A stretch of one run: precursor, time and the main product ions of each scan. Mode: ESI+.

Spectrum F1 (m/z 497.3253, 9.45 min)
[75.042,74] | [97.099,122] |
[98.982,337] | [109.099,141] |
[123.115,95] | [133.097,91] |
[155.008,882] | [173.021,151] |
[229.048,692] | [230.057,93] |
[271.170,91] | [327.325,85] |
[381.272,72] | [423.292,203] |
[459.340,101] | [463.346,107] |
[492.338,91] | [494.303,74] |
[494.355,116] | [495.350,112] |
[495.406,87] | [497.327,1000]

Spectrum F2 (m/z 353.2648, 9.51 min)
[81.066,162] | [91.052,111] |
[109.096,107] | [112.036,115] |
[123.113,154] | [161.126,103] |
[184.072,443] | [193.052,103] |
[200.098,119] | [202.075,119] |
[248.152,119] | [264.267,304] |
[283.308,115] | [303.280,119] |
[315.154,119] | [317.196,166] |
[325.164,107] | [331.211,134] |
[331.315,158] | [332.215,111] |
[351.256,103] | [353.267,1000]

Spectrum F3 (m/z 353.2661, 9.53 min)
[95.083,109] | [95.992,88] |
[155.178,83] | [181.046,63] |
[184.073,294] | [193.129,77] |
[231.140,60] | [263.227,75] |
[264.267,58] | [272.237,58] |
[306.162,58] | [308.257,58] |
[309.143,69] | [310.153,61] |
[311.296,84] | [313.143,104] |
[329.161,132] | [333.280,77] |
[340.194,71] | [343.284,121] |
[343.785,134] | [353.265,1000]

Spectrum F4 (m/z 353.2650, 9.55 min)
[81.068,127] | [118.962,124] |
[130.984,99] | [153.978,106] |
[167.062,106] | [184.071,304] |
[185.003,113] | [195.028,138] |
[197.050,131] | [199.023,102] |
[213.037,102] | [231.037,110] |
[264.265,99] | [266.168,99] |
[274.705,102] | [289.163,99] |
[291.209,145] | [311.150,247] |
[322.266,113] | [329.158,106] |
[329.195,106] | [353.263,1000]

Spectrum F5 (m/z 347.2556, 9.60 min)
[75.038,42] | [83.082,49] |
[97.098,40] | [104.914,61] |
[123.115,38] | [157.093,47] |
[165.125,40] | [210.132,58] |
[252.124,54] | [263.193,43] |
[290.161,43] | [301.220,60] |
[302.981,54] | [310.286,43] |
[316.242,40] | [327.210,45] |
[337.752,58] | [343.194,42] |
[345.203,45] | [345.236,143] |
[345.314,49] | [347.255,1000]

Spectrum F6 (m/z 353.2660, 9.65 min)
[106.075,33] | [107.081,33] |
[159.118,28] | [183.114,33] |
[184.074,133] | [191.017,28] |
[197.041,36] | [200.000,29] |
[208.056,33] | [209.119,33] |
[263.236,31] | [318.241,34] |
[324.214,37] | [331.219,35] |
[332.227,28] | [335.214,36] |
[339.746,27] | [343.286,63] |
[350.763,70] | [351.252,31] |
[351.754,28] | [353.265,1000]

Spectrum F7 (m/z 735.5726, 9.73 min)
[184.073,780] | [185.076,55] |
[376.273,81] | [379.282,1000] |
[380.285,224] | [554.419,43] |
[733.515,50] | [735.577,129]

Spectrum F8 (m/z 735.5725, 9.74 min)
[184.072,481] | [376.273,67] |
[379.281,1000] | [380.285,241] |
[554.417,51] | [735.571,69]

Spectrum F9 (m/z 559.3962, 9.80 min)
[104.103,32] | [207.138,29] |
[235.099,45] | [235.139,41] |
[236.131,34] | [264.164,31] |
[318.207,32] | [336.225,81] |
[337.180,30] | [343.190,34] |
[358.279,30] | [410.762,93] |
[478.327,43] | [501.335,66] |
[502.332,30] | [540.382,39] |
[542.396,37] | [556.369,38] |
[556.437,37] | [557.384,680] |
[557.459,103] | [559.398,1000]

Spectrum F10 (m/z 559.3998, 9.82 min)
[97.098,37] | [104.103,137] |
[191.104,39] | [207.136,69] |
[235.131,40] | [236.135,36] |
[263.236,53] | [278.144,34] |
[336.227,45] | [343.191,36] |
[410.761,50] | [411.261,40] |
[501.330,255] | [502.343,43] |
[539.369,43] | [541.383,61] |
[556.375,76] | [557.249,37] |
[557.380,741] | [557.461,77] |
[559.398,1000]

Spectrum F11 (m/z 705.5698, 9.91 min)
[124.998,44] | [184.072,1000] |
[185.076,70] | [349.271,598] |
[350.273,156] | [379.282,99] |
[703.574,167]

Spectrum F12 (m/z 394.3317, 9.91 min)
[86.093,662] | [121.100,47] |
[132.100,1000] | [133.104,48] |
[147.116,49] | [245.223,76] |
[263.234,80] | [340.209,42] |
[348.328,124] | [376.278,124] |
[376.321,42] | [376.766,49] |
[392.286,67] | [394.335,792]

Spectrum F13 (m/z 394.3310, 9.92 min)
[83.081,53] | [86.094,515] |
[87.097,71] | [119.083,57] |
[132.100,1000] | [133.101,136] |
[149.012,41] | [244.149,67] |
[269.219,41] | [348.325,206] |
[349.325,52] | [376.272,193] |
[376.320,48] | [392.282,69] |
[392.360,57] | [394.334,647]

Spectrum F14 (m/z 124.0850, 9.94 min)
[78.031,52] | [84.043,33] |
[84.953,39] | [100.947,60] |
[124.084,1000]

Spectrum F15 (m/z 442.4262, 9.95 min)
[133.099,36] | [186.186,120] |
[187.147,47] | [187.188,41] |
[205.149,46] | [226.250,36] |
[247.002,43] | [254.287,45] |
[264.268,38] | [270.284,52] |
[282.278,306] | [283.286,72] |
[298.257,42] | [300.287,279] |
[301.293,76] | [322.209,39] |
[339.222,159] | [340.226,48] |
[379.283,39] | [424.428,45] |
[440.306,39] | [442.429,1000]

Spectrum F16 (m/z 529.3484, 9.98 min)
[88.036,34] | [93.064,22] |
[109.100,30] | [167.064,23] |
[175.111,25] | [243.135,21] |
[274.197,23] | [341.251,27] |
[341.309,111] | [342.304,31] |
[354.296,40] | [355.295,40] |
[385.268,29] | [435.352,23] |
[470.254,31] | [478.329,37] |
[508.291,24] | [527.331,105] |
[527.369,36] | [527.415,44] |
[527.458,27] | [529.352,1000]

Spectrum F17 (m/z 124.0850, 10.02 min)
[81.044,28] | [81.069,44] |
[84.043,35] | [84.924,65] |
[84.960,73] | [115.962,30] |
[119.960,42] | [124.084,1000]

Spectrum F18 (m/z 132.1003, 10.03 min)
[74.931,43] | [86.094,1000] |
[87.097,44] | [97.006,41] |
[109.942,43] | [111.018,44] |
[113.960,43] | [121.966,102] |
[132.100,976]

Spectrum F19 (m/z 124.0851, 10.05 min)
[123.053,113] | [123.092,357] |
[123.961,268] | [124.015,44] |
[124.037,675] | [124.085,1000]

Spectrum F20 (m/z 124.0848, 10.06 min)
[123.055,72] | [123.090,46] |
[123.957,52] | [124.011,38] |
[124.038,666] | [124.085,1000]

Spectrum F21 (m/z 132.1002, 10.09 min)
[86.094,1000] | [87.097,62] |
[113.961,55] | [120.023,87] |
[121.967,53] | [123.964,60] |
[132.099,998]

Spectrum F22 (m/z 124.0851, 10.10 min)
[78.033,45] | [83.055,54] |
[97.002,62] | [109.940,31] |
[122.022,56] | [124.085,1000]

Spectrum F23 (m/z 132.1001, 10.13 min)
[74.932,39] | [86.094,491] |
[87.095,75] | [106.014,56] |
[108.996,72] | [115.019,73] |
[115.963,89] | [121.962,114] |
[123.953,31] | [132.100,1000]

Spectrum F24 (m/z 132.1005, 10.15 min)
[86.094,695] | [87.097,125] |
[92.948,46] | [111.021,72] |
[112.017,57] | [113.964,37] |
[121.969,68] | [132.100,1000]

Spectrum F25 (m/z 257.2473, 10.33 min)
[83.083,332] | [103.076,195] |
[117.087,87] | [125.094,84] |
[131.107,70] | [132.081,64] |
[167.141,64] | [187.170,91] |
[189.140,81] | [210.191,77] |
[220.064,114] | [239.135,57] |
[257.248,1000]

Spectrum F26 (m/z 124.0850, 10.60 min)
[123.054,57] | [123.088,145] |
[123.969,116] | [124.036,1000] |
[124.085,890]

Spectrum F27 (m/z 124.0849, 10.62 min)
[106.026,46] | [116.973,34] |
[124.084,1000]

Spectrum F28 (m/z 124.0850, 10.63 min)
[80.043,45] | [115.965,42] |
[124.085,1000]

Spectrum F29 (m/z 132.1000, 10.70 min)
[86.094,1000] | [87.096,82] |
[98.005,65] | [101.006,41] |
[115.936,55] | [119.020,45] |
[120.024,48] | [121.965,141] |
[122.969,41] | [123.963,64] |
[127.969,45] | [132.100,663]

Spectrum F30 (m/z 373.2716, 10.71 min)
[89.054,49] | [106.064,82] |
[107.084,49] | [108.870,40] |
[136.976,56] | [157.067,47] |
[166.999,60] | [178.085,36] |
[191.176,60] | [192.027,71] |
[212.856,47] | [241.201,44] |
[255.236,76] | [262.267,53] |
[263.181,51] | [267.273,71] |
[271.097,44] | [350.274,73] |
[355.266,116] | [356.089,51] |
[371.743,40] | [373.275,1000]

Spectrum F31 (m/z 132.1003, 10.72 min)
[86.092,792] | [87.099,93] |
[109.017,60] | [121.965,242] |
[132.100,1000]

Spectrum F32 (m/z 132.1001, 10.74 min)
[86.094,858] | [101.010,82] |
[112.014,82] | [121.948,71] |
[121.965,197] | [132.100,1000]

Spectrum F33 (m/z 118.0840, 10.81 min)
[76.929,56] | [94.941,136] |
[118.083,1000]

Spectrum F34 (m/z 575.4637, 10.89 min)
[117.069,215] | [137.129,230] |
[149.129,335] | [184.075,287] |
[245.229,287] | [251.200,220] |
[275.207,273] | [279.229,718] |
[280.239,402] | [358.172,220] |
[391.363,517] | [443.351,225] |
[478.324,239] | [541.460,321] |
[556.437,287] | [557.458,655] |
[558.455,440] | [559.464,679] |
[572.440,311] | [573.363,349] |
[573.439,1000] | [575.472,823]

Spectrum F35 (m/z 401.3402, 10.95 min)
[97.062,94] | [118.064,102] |
[124.996,128] | [177.122,151] |
[184.072,162] | [191.129,121] |
[198.962,106] | [199.163,98] |
[205.197,121] | [212.784,136] |
[339.030,113] | [339.211,181] |
[357.202,132] | [366.324,98] |
[383.331,264] | [384.341,106] |
[385.345,143] | [388.348,109] |
[392.763,128] | [398.812,106] |
[399.295,174] | [401.342,1000]

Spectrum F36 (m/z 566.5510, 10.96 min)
[104.104,123] | [121.100,47] |
[184.069,68] | [189.127,44] |
[259.210,53] | [263.231,42] |
[282.277,144] | [283.283,54] |
[285.313,44] | [300.287,156] |
[301.287,43] | [310.320,46] |
[424.280,51] | [431.183,50] |
[501.377,46] | [511.413,43] |
[547.381,48] | [548.566,50] |
[563.391,162] | [564.370,59] |
[564.412,58] | [566.555,1000]

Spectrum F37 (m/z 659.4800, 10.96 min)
[115.050,56] | [117.082,70] |
[175.129,60] | [185.134,59] |
[186.124,117] | [215.144,133] |
[219.174,73] | [273.192,102] |
[313.202,69] | [389.252,57] |
[447.290,79] | [505.339,74] |
[563.374,73] | [621.425,62] |
[641.463,70] | [655.530,106] |
[656.439,96] | [656.521,189] |
[657.472,445] | [657.542,761] |
[657.737,60] | [659.488,1000]

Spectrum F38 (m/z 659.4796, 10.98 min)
[83.046,79] | [99.076,98] |
[117.088,254] | [135.115,93] |
[215.142,104] | [233.174,105] |
[244.167,100] | [299.256,112] |
[300.229,77] | [331.243,84] |
[447.286,130] | [498.792,75] |
[521.431,82] | [642.479,96] |
[655.513,91] | [656.453,268] |
[656.534,448] | [656.880,71] |
[657.380,125] | [657.476,602] |
[657.541,636] | [659.478,1000]

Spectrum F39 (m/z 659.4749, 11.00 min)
[117.090,90] | [175.131,123] |
[186.127,71] | [215.147,156] |
[246.184,68] | [251.185,69] |
[263.135,66] | [273.179,85] |
[291.213,127] | [299.251,134] |
[331.197,64] | [331.223,99] |
[360.304,68] | [447.295,80] |
[448.307,66] | [545.433,85] |
[639.459,94] | [656.424,122] |
[656.458,194] | [656.544,380] |
[657.472,889] | [657.539,1000]

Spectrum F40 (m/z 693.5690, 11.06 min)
[81.065,39] | [149.134,41] |
[153.098,42] | [161.076,44] |
[184.072,161] | [205.118,36] |
[282.275,40] | [303.230,42] |
[331.276,38] | [355.251,40] |
[364.350,42] | [373.285,58] |
[374.270,46] | [396.203,39] |
[474.491,38] | [552.502,39] |
[625.369,39] | [690.166,44] |
[690.483,93] | [691.446,135] |
[691.514,138] | [693.565,1000]

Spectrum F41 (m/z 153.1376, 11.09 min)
[123.087,87] | [153.136,1000]

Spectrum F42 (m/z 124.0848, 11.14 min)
[105.948,17] | [115.959,23] |
[124.086,1000]

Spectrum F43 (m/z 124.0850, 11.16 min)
[115.962,29] | [124.085,1000]

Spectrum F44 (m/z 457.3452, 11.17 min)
[86.095,34] | [106.075,38] |
[126.091,34] | [137.055,40] |
[140.126,36] | [150.059,52] |
[161.993,50] | [172.077,90] |
[173.142,41] | [240.270,65] |
[264.267,61] | [298.258,397] |
[299.260,74] | [337.037,40] |
[413.339,38] | [434.754,66] |
[435.735,41] | [440.310,35] |
[444.753,36] | [454.322,39] |
[455.337,59] | [457.346,1000]

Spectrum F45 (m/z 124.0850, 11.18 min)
[80.045,21] | [83.057,39] |
[116.970,31] | [124.084,1000]

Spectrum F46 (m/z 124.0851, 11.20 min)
[123.053,24] | [123.089,49] |
[123.961,343] | [124.038,247] |
[124.085,1000]

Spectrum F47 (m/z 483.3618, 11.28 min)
[83.081,19] | [86.093,43] |
[121.095,25] | [132.100,41] |
[136.048,41] | [140.067,86] |
[151.146,29] | [172.079,19] |
[218.093,21] | [230.863,19] |
[266.287,43] | [282.279,21] |
[300.293,109] | [301.295,23] |
[320.869,21] | [324.272,305] |
[325.272,77] | [326.275,37] |
[334.347,24] | [352.264,22] |
[380.354,47] | [483.361,1000]

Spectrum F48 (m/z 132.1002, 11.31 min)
[86.094,837] | [89.003,70] |
[100.013,83] | [105.998,70] |
[109.017,78] | [111.015,80] |
[121.964,367] | [123.969,57] |
[132.100,1000]

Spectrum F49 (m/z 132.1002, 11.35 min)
[86.094,689] | [88.000,70] |
[97.008,68] | [116.973,90] |
[121.963,110] | [122.965,37] |
[132.098,1000]

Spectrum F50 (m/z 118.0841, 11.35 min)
[76.931,46] | [77.931,50] |
[94.940,53] | [112.953,48] |
[118.084,1000]

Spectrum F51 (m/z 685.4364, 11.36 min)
[99.076,73] | [175.132,64] |
[184.070,56] | [195.143,52] |
[215.141,92] | [264.193,44] |
[270.712,49] | [279.232,56] |
[291.227,53] | [320.269,56] |
[339.293,51] | [350.247,51] |
[389.253,63] | [501.388,46] |
[561.357,54] | [563.375,45] |
[678.453,45] | [682.476,89] |
[682.547,81] | [683.482,130] |
[683.568,82] | [685.437,1000]

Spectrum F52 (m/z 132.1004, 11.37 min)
[86.093,1000] | [89.001,79] |
[97.007,95] | [111.018,41] |
[121.964,410] | [123.961,68] |
[132.101,644]

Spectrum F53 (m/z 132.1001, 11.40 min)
[75.910,180] | [86.093,946] |
[87.095,88] | [98.005,54] |
[100.008,119] | [101.010,100] |
[110.011,130] | [111.021,161] |
[115.960,111] | [116.053,69] |
[120.022,100] | [121.964,525] |
[122.965,50] | [123.961,165] |
[132.100,1000]

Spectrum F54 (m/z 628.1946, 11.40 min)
[207.030,223] | [223.064,696] |
[225.041,628] | [266.997,195] |
[281.049,197] | [283.044,163] |
[285.007,224] | [287.009,169] |
[299.058,297] | [300.057,158] |
[301.056,177] | [355.072,668] |
[356.068,146] | [357.068,170] |
[359.031,197] | [371.099,1000] |
[372.106,299] | [373.097,207] |
[445.119,489] | [446.118,146] |
[447.126,136] | [626.442,146]

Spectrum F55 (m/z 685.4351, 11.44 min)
[115.074,49] | [165.095,33] |
[221.031,35] | [244.167,46] |
[276.204,33] | [291.207,40] |
[313.266,45] | [317.180,29] |
[317.255,29] | [327.071,32] |
[331.227,32] | [339.290,40] |
[389.255,48] | [442.340,36] |
[595.993,29] | [619.417,32] |
[647.556,40] | [682.526,63] |
[683.401,34] | [683.509,142] |
[683.547,98] | [685.440,1000]

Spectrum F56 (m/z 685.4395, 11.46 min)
[93.070,22] | [164.084,23] |
[184.073,31] | [186.125,22] |
[213.163,21] | [269.703,20] |
[293.211,24] | [296.110,25] |
[301.186,20] | [317.206,23] |
[362.214,20] | [402.938,22] |
[429.783,20] | [495.274,23] |
[497.270,25] | [665.460,28] |
[681.549,33] | [682.486,39] |
[682.537,63] | [683.486,146] |
[683.556,117] | [685.439,1000]

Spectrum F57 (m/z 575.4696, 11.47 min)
[135.113,171] | [163.145,153] |
[279.230,453] | [291.229,339] |
[334.243,407] | [389.333,211] |
[405.374,156] | [441.366,187] |
[443.353,211] | [461.366,395] |
[521.430,156] | [537.314,303] |
[555.445,174] | [557.366,144] |
[557.457,514] | [558.457,257] |
[559.471,474] | [560.471,162] |
[561.485,156] | [573.405,235] |
[573.448,603] | [575.469,1000]

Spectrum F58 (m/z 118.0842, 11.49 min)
[76.926,42] | [118.085,1000]

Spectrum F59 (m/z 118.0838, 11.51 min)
[116.971,43] | [117.940,61] |
[117.957,359] | [117.984,72] |
[118.083,1000] | [118.156,65]

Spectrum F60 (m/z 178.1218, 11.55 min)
[94.037,58] | [178.121,1000]

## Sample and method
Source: Mus musculus
Mass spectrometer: maXis
Run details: method: reverse phase C18, ESI positive, maXis Impact HD; health: NASH, HCC, no IgA; time: 11 months; antibiotics: none; genotype: Iga knockout; treatment: high-fat diet; material: feces; extract: ethanol-water (9:1); strain: C57Bl/6
Project: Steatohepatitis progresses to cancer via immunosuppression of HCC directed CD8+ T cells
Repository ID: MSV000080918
